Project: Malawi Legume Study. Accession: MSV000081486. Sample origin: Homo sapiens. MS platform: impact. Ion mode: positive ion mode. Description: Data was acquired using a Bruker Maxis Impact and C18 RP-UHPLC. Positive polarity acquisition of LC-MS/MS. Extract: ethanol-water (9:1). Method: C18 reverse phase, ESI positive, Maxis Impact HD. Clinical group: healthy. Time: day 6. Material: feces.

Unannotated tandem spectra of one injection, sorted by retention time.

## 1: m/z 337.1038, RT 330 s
top, > 50 %: 337.101
mid, 5–20 %: 95.087 / 118.919 / 195.122 / 209.027 / 217.920 / 247.131 / 270.852 / 292.237 / 335.312

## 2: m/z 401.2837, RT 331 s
top, > 50 %: 401.287
mid, 5–20 %: 97.103 / 133.092 / 133.969 / 135.118 / 254.189 / 312.196 / 327.053 / 360.762 / 383.333

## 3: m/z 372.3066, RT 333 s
top, > 50 %: 372.309
high, 20–50 %: 85.027 / 370.200
mid, 5–20 %: 134.025 / 144.100 / 147.040 / 168.149 / 250.184 / 311.219 / 353.160

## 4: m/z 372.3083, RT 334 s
top, > 50 %: 372.305
high, 20–50 %: 85.028
mid, 5–20 %: 132.011 / 144.100 / 311.177 / 313.203 / 335.185 / 356.310 / 370.203 / 370.289

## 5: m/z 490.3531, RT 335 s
top, > 50 %: 490.347
high, 20–50 %: 85.028
mid, 5–20 %: 81.068 / 144.071 / 186.023 / 193.250 / 195.794 / 432.700 / 452.349 / 488.349

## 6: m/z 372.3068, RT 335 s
top, > 50 %: 372.307
high, 20–50 %: 85.028 / 370.201
mid, 5–20 %: 123.081 / 267.141 / 310.184 / 312.290 / 313.205 / 353.316 / 370.289

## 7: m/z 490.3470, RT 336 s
top, > 50 %: 490.350
mid, 5–20 %: 85.027 / 95.086 / 99.981 / 155.008 / 159.117 / 444.210 / 450.772 / 488.288 / 488.327

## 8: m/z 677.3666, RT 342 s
top, > 50 %: 677.364
mid, 5–20 %: 184.072 / 297.254 / 314.248 / 317.211 / 357.759 / 394.402 / 424.365 / 543.577 / 674.305

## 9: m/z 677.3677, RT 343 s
top, > 50 %: 677.369
mid, 5–20 %: 284.149 / 515.309 / 516.315 / 675.541
low, ≤ 5 %: 175.118 / 190.944 / 319.015 / 449.990 / 674.315

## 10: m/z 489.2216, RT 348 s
top, > 50 %: 489.223
mid, 5–20 %: 158.099 / 240.982 / 403.338 / 429.204 / 486.250 / 487.337
low, ≤ 5 %: 85.029 / 132.009 / 135.117

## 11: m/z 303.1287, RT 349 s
top, > 50 %: 284.294
high, 20–50 %: 98.972 / 254.283
mid, 5–20 %: 134.991 / 137.096 / 217.065 / 250.103 / 266.287 / 271.113 / 285.303

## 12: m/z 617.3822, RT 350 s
top, > 50 %: 617.382
mid, 5–20 %: 243.940 / 245.936 / 246.919 / 247.931 / 277.085 / 290.926 / 475.990 / 540.002 / 558.012

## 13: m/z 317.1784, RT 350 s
top, > 50 %: 184.050
high, 20–50 %: 130.998 / 147.031 / 149.014 / 298.306 / 317.178
mid, 5–20 %: 149.057 / 156.038 / 280.167 / 299.305

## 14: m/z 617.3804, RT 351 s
top, > 50 %: 617.382
mid, 5–20 %: 267.937 / 277.088 / 289.939 / 290.932 / 311.943 / 331.953 / 415.967 / 540.000 / 558.011

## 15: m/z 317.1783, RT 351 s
top, > 50 %: 184.051
high, 20–50 %: 149.058 / 298.304
mid, 5–20 %: 99.047 / 116.967 / 128.987 / 187.136 / 260.164 / 268.294 / 271.154

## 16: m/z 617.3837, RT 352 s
top, > 50 %: 540.001 / 617.377
high, 20–50 %: 245.935 / 247.930 / 274.935 / 287.946 / 290.930 / 331.951 / 393.967 / 475.994

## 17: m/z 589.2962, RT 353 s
top, > 50 %: 299.137
high, 20–50 %: 180.102 / 301.146 / 303.166 / 343.160 / 589.297
mid, 5–20 %: 297.117 / 300.150 / 304.176 / 464.224

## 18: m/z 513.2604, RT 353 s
top, > 50 %: 391.227
high, 20–50 %: 392.232 / 513.257
mid, 5–20 %: 142.025 / 157.100 / 173.098 / 185.101 / 213.128 / 369.348 / 393.236

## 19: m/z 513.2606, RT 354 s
top, > 50 %: 391.223
high, 20–50 %: 513.258
mid, 5–20 %: 123.045 / 142.025 / 143.091 / 241.123 / 255.135 / 373.219 / 392.224
low, ≤ 5 %: 227.143

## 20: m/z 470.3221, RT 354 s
top, > 50 %: 470.325
mid, 5–20 %: 85.028 / 131.088 / 147.115 / 184.107 / 323.179 / 348.938 / 446.176 / 451.748 / 468.267

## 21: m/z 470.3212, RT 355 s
top, > 50 %: 470.321
mid, 5–20 %: 83.086 / 85.029 / 136.925 / 171.119 / 308.964 / 359.154 / 411.249 / 446.272 / 449.124

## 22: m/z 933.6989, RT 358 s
top, > 50 %: 355.215 / 635.453
high, 20–50 %: 337.200 / 636.454
mid, 5–20 %: 225.080 / 243.084 / 338.201 / 373.229 / 433.234 / 636.430

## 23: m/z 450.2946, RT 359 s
top, > 50 %: 450.291
high, 20–50 %: 278.282 / 313.272 / 448.255
mid, 5–20 %: 173.022 / 282.274 / 296.288 / 339.239 / 406.299 / 436.278

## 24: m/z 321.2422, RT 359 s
top, > 50 %: 97.101 / 119.049 / 149.125 / 161.127 / 163.144 / 175.145 / 183.136 / 228.197 / 241.002 / 245.231

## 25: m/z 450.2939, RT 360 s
top, > 50 %: 313.273 / 450.292
high, 20–50 %: 278.282
mid, 5–20 %: 95.086 / 116.067 / 282.280 / 296.297 / 432.295 / 436.278 / 448.245

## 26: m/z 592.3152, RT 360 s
top, > 50 %: 301.153
high, 20–50 %: 180.102 / 299.138 / 302.156 / 303.168
mid, 5–20 %: 273.154 / 300.141 / 466.226 / 467.235 / 592.321

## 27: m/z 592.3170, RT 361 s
top, > 50 %: 301.153
high, 20–50 %: 180.100 / 299.138 / 303.163
mid, 5–20 %: 273.159 / 302.158 / 304.172 / 343.160 / 464.210 / 466.228

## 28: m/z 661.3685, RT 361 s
top, > 50 %: 661.368
mid, 5–20 %: 337.103 / 373.186 / 524.499 / 524.643 / 525.518 / 650.472
low, ≤ 5 %: 216.046 / 270.280 / 466.218

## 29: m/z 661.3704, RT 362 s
top, > 50 %: 661.369
high, 20–50 %: 524.505
mid, 5–20 %: 179.010 / 229.161 / 260.177 / 362.279 / 364.102 / 499.276 / 522.026 / 623.992

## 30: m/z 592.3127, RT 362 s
top, > 50 %: 301.153
high, 20–50 %: 180.101 / 303.167
mid, 5–20 %: 273.158 / 299.137 / 302.159 / 304.171 / 343.161 / 466.229 / 592.317

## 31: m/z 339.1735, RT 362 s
top, > 50 %: 337.101
high, 20–50 %: 339.170
mid, 5–20 %: 84.082 / 99.079 / 100.016 / 159.031 / 219.124 / 228.061 / 237.931 / 250.090

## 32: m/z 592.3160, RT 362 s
top, > 50 %: 301.153
high, 20–50 %: 180.101 / 299.140 / 303.170
mid, 5–20 %: 181.103 / 302.157 / 304.175 / 343.167 / 466.226 / 592.319

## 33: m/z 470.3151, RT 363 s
top, > 50 %: 85.027 / 129.085 / 144.095 / 148.091 / 162.035 / 176.992 / 185.132 / 197.972 / 275.987 / 429.232

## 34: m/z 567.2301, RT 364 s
top, > 50 %: 567.233
mid, 5–20 %: 201.044 / 242.288 / 403.240 / 417.694 / 443.177 / 462.171 / 478.250 / 564.060 / 565.405

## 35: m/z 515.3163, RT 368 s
top, > 50 %: 515.317
high, 20–50 %: 104.108
mid, 5–20 %: 313.274 / 459.243 / 513.802
low, ≤ 5 %: 146.981 / 163.039 / 257.145 / 415.221 / 513.301

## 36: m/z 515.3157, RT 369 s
top, > 50 %: 459.246 / 515.316
high, 20–50 %: 104.105
mid, 5–20 %: 86.093 / 184.075 / 313.270 / 331.217 / 460.251 / 513.291 / 513.809

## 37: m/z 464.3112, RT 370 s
top, > 50 %: 464.308
mid, 5–20 %: 119.084 / 149.071 / 149.092 / 171.138 / 186.122 / 266.042 / 287.263 / 290.073 / 421.179

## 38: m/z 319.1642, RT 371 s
top, > 50 %: 319.161
mid, 5–20 %: 102.089 / 159.047 / 173.028 / 177.118 / 196.977 / 256.147 / 258.173 / 275.148 / 297.159

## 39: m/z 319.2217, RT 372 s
top, > 50 %: 319.224
mid, 5–20 %: 275.148 / 280.269 / 313.206
low, ≤ 5 %: 86.031 / 159.032 / 240.096 / 256.056 / 268.150 / 304.116

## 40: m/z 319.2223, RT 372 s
top, > 50 %: 319.221
mid, 5–20 %: 104.110 / 125.095 / 137.062 / 185.098 / 212.047 / 262.119 / 274.006 / 296.011 / 307.135

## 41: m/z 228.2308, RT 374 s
top, > 50 %: 228.229
mid, 5–20 %: 126.104 / 128.960 / 133.074 / 139.110 / 141.022 / 163.001 / 176.025 / 181.950 / 217.003

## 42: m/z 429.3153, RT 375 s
top, > 50 %: 429.317
mid, 5–20 %: 115.034 / 138.055 / 150.100 / 190.005 / 208.138 / 226.948 / 303.181 / 327.000 / 427.360

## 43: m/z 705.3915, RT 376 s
top, > 50 %: 184.074
high, 20–50 %: 703.572 / 705.396
mid, 5–20 %: 86.097 / 125.075 / 185.081 / 243.177 / 326.306 / 437.213 / 644.008

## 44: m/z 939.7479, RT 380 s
top, > 50 %: 639.483
high, 20–50 %: 339.218 / 357.230 / 640.489
mid, 5–20 %: 321.211 / 340.223 / 345.235 / 358.236 / 375.240 / 641.493

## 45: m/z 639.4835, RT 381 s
top, > 50 %: 339.220 / 357.231 / 639.485
high, 20–50 %: 321.208 / 358.233 / 375.239
mid, 5–20 %: 338.103 / 339.172 / 340.223 / 376.244

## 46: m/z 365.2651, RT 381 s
top, > 50 %: 365.264
low, ≤ 5 %: 95.084 / 213.158 / 275.143 / 291.167 / 343.150 / 356.746 / 359.263 / 363.254 / 363.274

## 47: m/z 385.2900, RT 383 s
top, > 50 %: 385.292
mid, 5–20 %: 85.027 / 130.046 / 131.075 / 148.062 / 346.235 / 357.226 / 383.333
low, ≤ 5 %: 137.142 / 375.262

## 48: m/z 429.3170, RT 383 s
top, > 50 %: 429.318
mid, 5–20 %: 151.073 / 162.995 / 165.090 / 290.131 / 348.990 / 368.307 / 426.361 / 427.261 / 427.361

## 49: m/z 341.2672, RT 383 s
top, > 50 %: 341.263
mid, 5–20 %: 177.111 / 184.079 / 205.043 / 231.087 / 261.061 / 265.271 / 275.041 / 326.045 / 339.181

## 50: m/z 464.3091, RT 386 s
top, > 50 %: 464.308
high, 20–50 %: 155.010 / 292.300
mid, 5–20 %: 179.967 / 310.315 / 311.306 / 329.186 / 406.096 / 433.320 / 462.262

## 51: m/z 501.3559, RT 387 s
top, > 50 %: 501.354
mid, 5–20 %: 192.034 / 305.972 / 313.276 / 315.228 / 401.194 / 401.246 / 441.342 / 499.344 / 499.384

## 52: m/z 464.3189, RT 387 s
top, > 50 %: 292.297
high, 20–50 %: 133.087 / 173.017 / 293.301 / 447.306
mid, 5–20 %: 136.018 / 146.031 / 165.093 / 310.304 / 381.059

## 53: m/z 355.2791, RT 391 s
top, > 50 %: 355.281
mid, 5–20 %: 119.075 / 147.112 / 154.999 / 232.943 / 288.917 / 313.290 / 343.259 / 344.793 / 353.262

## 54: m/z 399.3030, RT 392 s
top, > 50 %: 85.027 / 399.305
high, 20–50 %: 341.269 / 397.251
mid, 5–20 %: 144.100 / 189.097 / 355.309 / 380.177 / 383.329 / 397.286

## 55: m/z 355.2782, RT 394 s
top, > 50 %: 355.280
mid, 5–20 %: 331.307
low, ≤ 5 %: 97.100 / 163.112 / 235.057 / 247.170 / 278.292 / 335.703 / 353.098 / 353.212

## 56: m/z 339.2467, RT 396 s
top, > 50 %: 337.101
high, 20–50 %: 339.251
mid, 5–20 %: 153.130 / 184.076 / 189.122 / 274.144 / 279.084 / 294.275 / 295.122 / 337.070

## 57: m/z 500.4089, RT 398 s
top, > 50 %: 500.409
mid, 5–20 %: 117.096 / 176.136 / 184.071 / 211.144 / 271.106 / 314.278 / 442.384 / 459.251 / 497.351

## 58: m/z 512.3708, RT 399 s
top, > 50 %: 512.373
mid, 5–20 %: 83.050 / 104.105 / 133.083 / 142.024 / 337.256 / 369.363 / 370.349 / 436.333 / 453.332

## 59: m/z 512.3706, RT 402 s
top, > 50 %: 512.372
high, 20–50 %: 142.027
mid, 5–20 %: 177.112 / 327.202 / 369.350 / 453.337 / 510.358
low, ≤ 5 %: 83.051 / 89.056 / 184.074

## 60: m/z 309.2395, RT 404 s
top, > 50 %: 309.237
mid, 5–20 %: 132.010 / 153.099 / 216.115 / 248.144 / 291.901 / 298.178 / 307.723
low, ≤ 5 %: 101.099 / 307.262

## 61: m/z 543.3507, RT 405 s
top, > 50 %: 543.348
mid, 5–20 %: 89.047 / 141.998 / 294.132 / 341.310 / 343.218 / 400.291 / 403.691 / 521.075 / 540.382

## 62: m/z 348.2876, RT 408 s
top, > 50 %: 348.285
high, 20–50 %: 303.187
mid, 5–20 %: 285.178
low, ≤ 5 %: 139.109 / 153.074 / 188.005 / 207.177 / 233.037 / 322.201 / 338.683

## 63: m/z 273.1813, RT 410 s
top, > 50 %: 273.181
mid, 5–20 %: 112.117 / 144.103 / 146.121 / 216.102 / 231.230 / 231.259 / 249.166 / 263.904 / 271.312

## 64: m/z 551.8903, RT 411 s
top, > 50 %: 543.871
high, 20–50 %: 186.125 / 228.099 / 245.109 / 251.189 / 281.123 / 285.173 / 304.183 / 546.362 / 549.954

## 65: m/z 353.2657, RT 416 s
top, > 50 %: 353.267
mid, 5–20 %: 95.015 / 234.011 / 238.064 / 303.188 / 313.176 / 329.176 / 331.208 / 332.314 / 351.256

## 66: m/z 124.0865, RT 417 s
top, > 50 %: 124.088
mid, 5–20 %: 113.966

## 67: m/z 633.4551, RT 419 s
top, > 50 %: 633.453
mid, 5–20 %: 213.093 / 239.778 / 325.048 / 353.162 / 374.214 / 416.259 / 565.308 / 605.485 / 630.491

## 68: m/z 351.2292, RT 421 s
top, > 50 %: 351.228
mid, 5–20 %: 86.100 / 121.031 / 139.078 / 184.073 / 210.137 / 233.074 / 331.213 / 331.307 / 349.293

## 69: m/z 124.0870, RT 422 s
top, > 50 %: 124.089
low, ≤ 5 %: 83.061 / 115.965

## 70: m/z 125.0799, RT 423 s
top, > 50 %: 83.060 / 115.967

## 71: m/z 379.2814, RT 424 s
top, > 50 %: 379.281
mid, 5–20 %: 130.086 / 139.151 / 147.086 / 175.043 / 184.076 / 239.137 / 359.368 / 367.752 / 377.264

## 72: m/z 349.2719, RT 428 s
top, > 50 %: 349.273
mid, 5–20 %: 84.082 / 120.988 / 179.014 / 183.212 / 184.071 / 269.081 / 303.183 / 331.189 / 346.714

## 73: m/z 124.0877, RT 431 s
top, > 50 %: 124.088
mid, 5–20 %: 123.093
low, ≤ 5 %: 124.039 / 124.119

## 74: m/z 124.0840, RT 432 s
top, > 50 %: 124.087
mid, 5–20 %: 107.065
low, ≤ 5 %: 80.049 / 83.064 / 102.973

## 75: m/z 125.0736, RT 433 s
top, > 50 %: 83.059 / 98.072 / 117.959

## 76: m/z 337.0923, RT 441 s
top, > 50 %: 153.053 / 183.969 / 184.074 / 221.123 / 251.100 / 309.907 / 335.145
high, 20–50 %: 217.068 / 299.124 / 308.900

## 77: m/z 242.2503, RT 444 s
top, > 50 %: 242.250
mid, 5–20 %: 223.207

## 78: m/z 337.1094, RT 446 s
top, > 50 %: 337.105
low, ≤ 5 %: 82.068 / 83.086 / 107.087 / 170.157 / 268.175 / 308.905 / 314.223 / 321.314 / 335.258

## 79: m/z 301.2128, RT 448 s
top, > 50 %: 301.212
high, 20–50 %: 240.241 / 257.251 / 258.252
mid, 5–20 %: 81.072 / 89.063 / 152.087 / 173.099 / 259.249 / 276.254

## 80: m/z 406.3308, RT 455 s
top, > 50 %: 406.331
mid, 5–20 %: 184.072 / 318.839 / 339.218 / 360.330 / 361.322
low, ≤ 5 %: 89.061 / 133.974 / 265.139 / 348.779

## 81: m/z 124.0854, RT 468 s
top, > 50 %: 124.087
low, ≤ 5 %: 83.062 / 107.059 / 115.968 / 116.972

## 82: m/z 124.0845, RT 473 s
top, > 50 %: 124.087
low, ≤ 5 %: 84.055 / 113.893 / 115.963 / 116.973

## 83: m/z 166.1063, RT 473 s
top, > 50 %: 124.087
mid, 5–20 %: 85.050 / 86.113 / 109.065 / 124.046 / 125.076 / 149.080

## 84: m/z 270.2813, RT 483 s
top, > 50 %: 270.282
mid, 5–20 %: 151.147 / 254.253
low, ≤ 5 %: 225.950 / 230.134

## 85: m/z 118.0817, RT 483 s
top, > 50 %: 76.933 / 94.942

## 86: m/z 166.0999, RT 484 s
top, > 50 %: 124.086 / 166.098
mid, 5–20 %: 83.060 / 84.047 / 121.076 / 125.083 / 125.949 / 126.975 / 149.075

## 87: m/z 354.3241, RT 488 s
top, > 50 %: 331.302
high, 20–50 %: 95.015
mid, 5–20 %: 77.007 / 184.074 / 264.264 / 265.272 / 313.290 / 332.305 / 333.297 / 349.314

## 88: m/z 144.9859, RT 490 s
top, > 50 %: 121.966
mid, 5–20 %: 75.943 / 116.971 / 121.920 / 123.967 / 131.953

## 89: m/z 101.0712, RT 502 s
top, > 50 %: 101.071
mid, 5–20 %: 83.086

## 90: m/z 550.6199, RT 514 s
top, > 50 %: 298.347 / 548.624
high, 20–50 %: 184.889 / 195.145 / 215.125 / 282.293 / 291.120 / 296.248 / 296.331 / 323.001

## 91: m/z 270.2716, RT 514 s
top, > 50 %: 132.989 / 150.977 / 186.110 / 223.968 / 229.129

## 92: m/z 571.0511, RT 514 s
top, > 50 %: 568.564 / 571.055
mid, 5–20 %: 273.196 / 283.285 / 300.287 / 312.318 / 526.511 / 550.492 / 565.668 / 569.435

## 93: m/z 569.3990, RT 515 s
top, > 50 %: 282.283 / 300.289
high, 20–50 %: 80.950 / 174.038 / 207.946 / 242.850 / 285.242 / 565.816 / 566.559 / 567.819

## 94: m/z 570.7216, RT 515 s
top, > 50 %: 570.722
high, 20–50 %: 568.560
mid, 5–20 %: 81.031 / 99.084 / 186.129 / 197.079 / 215.149 / 282.288 / 300.289 / 560.467

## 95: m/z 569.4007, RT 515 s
top, > 50 %: 282.275 / 567.343
high, 20–50 %: 175.136 / 184.888 / 244.077 / 252.264 / 262.861 / 270.281 / 300.275 / 331.225

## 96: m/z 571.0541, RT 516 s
top, > 50 %: 571.055
mid, 5–20 %: 81.030 / 117.090 / 282.283 / 300.294 / 312.324 / 568.556
low, ≤ 5 %: 233.174 / 244.169 / 567.860

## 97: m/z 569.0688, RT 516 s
top, > 50 %: 140.069 / 282.276 / 300.289
high, 20–50 %: 184.884 / 201.173 / 267.183 / 285.816 / 302.214 / 566.534 / 566.559

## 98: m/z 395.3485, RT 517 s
top, > 50 %: 395.354
high, 20–50 %: 90.975
mid, 5–20 %: 136.086 / 158.968 / 184.224 / 184.893 / 335.301 / 340.050 / 393.207 / 393.273

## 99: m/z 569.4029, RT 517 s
top, > 50 %: 81.038 / 283.282 / 300.290 / 312.328 / 567.371
high, 20–50 %: 184.890 / 228.136 / 566.541 / 566.585 / 567.443

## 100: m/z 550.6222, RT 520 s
top, > 50 %: 298.347
high, 20–50 %: 108.084 / 117.090 / 190.905
mid, 5–20 %: 203.094 / 244.989 / 284.027 / 287.276 / 511.302 / 548.838

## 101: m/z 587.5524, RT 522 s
top, > 50 %: 587.555
mid, 5–20 %: 168.043 / 173.072 / 186.117 / 231.125 / 250.055 / 331.719 / 343.163 / 584.378 / 584.562

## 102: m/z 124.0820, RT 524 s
top, > 50 %: 83.060
high, 20–50 %: 107.064
mid, 5–20 %: 97.077 / 115.966

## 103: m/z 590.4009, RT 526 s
top, > 50 %: 587.550 / 590.400
high, 20–50 %: 588.548
mid, 5–20 %: 81.032 / 117.092 / 299.145
low, ≤ 5 %: 215.142 / 310.315

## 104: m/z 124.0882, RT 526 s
top, > 50 %: 124.088
low, ≤ 5 %: 83.062 / 97.077 / 107.063 / 116.974

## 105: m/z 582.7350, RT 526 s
top, > 50 %: 81.032 / 117.091
high, 20–50 %: 175.137 / 447.307
mid, 5–20 %: 107.968 / 157.104 / 233.185 / 247.829 / 247.907 / 389.245

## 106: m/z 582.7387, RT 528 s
top, > 50 %: 81.032 / 117.094 / 273.189 / 579.666
high, 20–50 %: 175.132 / 184.893 / 189.080 / 233.180 / 342.780 / 409.264

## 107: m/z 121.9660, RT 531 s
top, > 50 %: 121.966
high, 20–50 %: 80.938

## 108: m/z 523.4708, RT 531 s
top, > 50 %: 190.903 / 264.267
high, 20–50 %: 208.911 / 216.924 / 236.238 / 508.480
mid, 5–20 %: 302.802 / 359.284 / 478.468 / 521.502

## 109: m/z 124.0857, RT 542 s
top, > 50 %: 124.087
low, ≤ 5 %: 83.063

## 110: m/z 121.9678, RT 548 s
top, > 50 %: 121.966 / 122.097
mid, 5–20 %: 122.076

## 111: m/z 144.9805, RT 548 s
top, > 50 %: 121.967
high, 20–50 %: 144.983
mid, 5–20 %: 123.962 / 131.962

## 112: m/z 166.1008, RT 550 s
top, > 50 %: 124.088 / 166.098
mid, 5–20 %: 125.087

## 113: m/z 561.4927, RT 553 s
top, > 50 %: 158.964 / 282.275 / 310.314 / 559.378 / 559.426 / 559.502
high, 20–50 %: 90.976 / 226.950 / 414.956 / 559.856

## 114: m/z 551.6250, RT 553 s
top, > 50 %: 551.633
mid, 5–20 %: 216.925 / 298.345
low, ≤ 5 %: 197.077 / 299.354 / 525.341 / 536.486 / 549.301 / 549.827 / 550.115

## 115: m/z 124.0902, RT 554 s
top, > 50 %: 124.087
low, ≤ 5 %: 83.061 / 84.057 / 121.968

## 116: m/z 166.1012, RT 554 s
top, > 50 %: 124.087 / 166.098
mid, 5–20 %: 148.086 / 149.088
low, ≤ 5 %: 82.065 / 121.076 / 123.066 / 124.109 / 125.074 / 150.063

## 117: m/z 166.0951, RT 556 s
top, > 50 %: 124.085 / 166.097
mid, 5–20 %: 84.044 / 123.088 / 125.080
low, ≤ 5 %: 108.059 / 126.064 / 131.050 / 149.074 / 164.097

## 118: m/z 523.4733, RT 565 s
top, > 50 %: 184.886 / 216.932 / 226.950 / 236.210 / 243.084 / 270.337 / 293.186 / 404.995 / 410.754 / 429.215
